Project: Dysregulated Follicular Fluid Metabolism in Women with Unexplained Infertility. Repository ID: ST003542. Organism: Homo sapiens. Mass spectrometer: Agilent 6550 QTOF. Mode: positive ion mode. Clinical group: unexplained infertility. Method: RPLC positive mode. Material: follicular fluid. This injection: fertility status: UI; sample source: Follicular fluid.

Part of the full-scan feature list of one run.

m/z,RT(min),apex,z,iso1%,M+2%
140.1073,4.73,4.7e3,-,-,-
171.1123,4.73,4.3e3,-,-,-
189.1011,4.79,1.4e4,-,-,-
153.0900,4.79,1.3e4,1,10,-
280.1530,4.79,1.0e4,-,-,-
224.0832,4.79,6.8e3,-,-,-
298.2208,4.79,5.8e3,-,-,-
125.0148,4.79,5.8e3,-,-,-
404.2614,4.79,4.0e3,-,-,-
218.1735,4.79,4.0e3,-,-,-
278.1474,4.79,1.7e3,-,-,-
336.2359,4.79,1.4e3,-,-,-
141.1260,4.79,9.4e2,-,-,-
163.0736,4.86,8.3e3,1,13,-
446.2357,4.86,8.1e3,1,23,-
347.1629,4.86,5.7e3,-,-,-
179.0674,4.86,4.2e3,-,-,-
348.2347,4.86,3.8e3,-,-,-
301.1174,4.86,3.8e3,-,-,-
312.1991,4.86,3.5e3,-,-,-
344.2052,4.86,3.4e3,-,-,-
310.1252,4.86,2.2e3,-,-,-
161.0598,4.86,2.1e3,-,-,-
153.0541,4.86,2.1e3,-,-,-
123.0441,4.86,1.9e3,-,-,-
345.2047,4.86,1.7e3,-,-,-
327.1928,4.86,1.7e3,-,-,-
297.1678,4.86,1.5e3,-,-,-
283.1062,4.86,1.4e3,-,-,-
211.0932,4.86,1.2e3,-,-,-
308.7604,4.86,9.2e2,-,-,-
121.0281,4.92,1.4e4,-,-,-
197.1525,4.92,1.4e4,1,19,-
133.0848,4.92,1.2e4,-,-,-
223.0952,4.92,8.5e3,-,-,-
113.0956,4.92,8.1e3,-,-,-
144.1369,4.92,6.7e3,-,-,-
202.0854,4.92,3.6e3,-,-,-
321.1702,4.92,2.9e3,-,-,-
152.1089,4.92,2.4e3,-,-,-
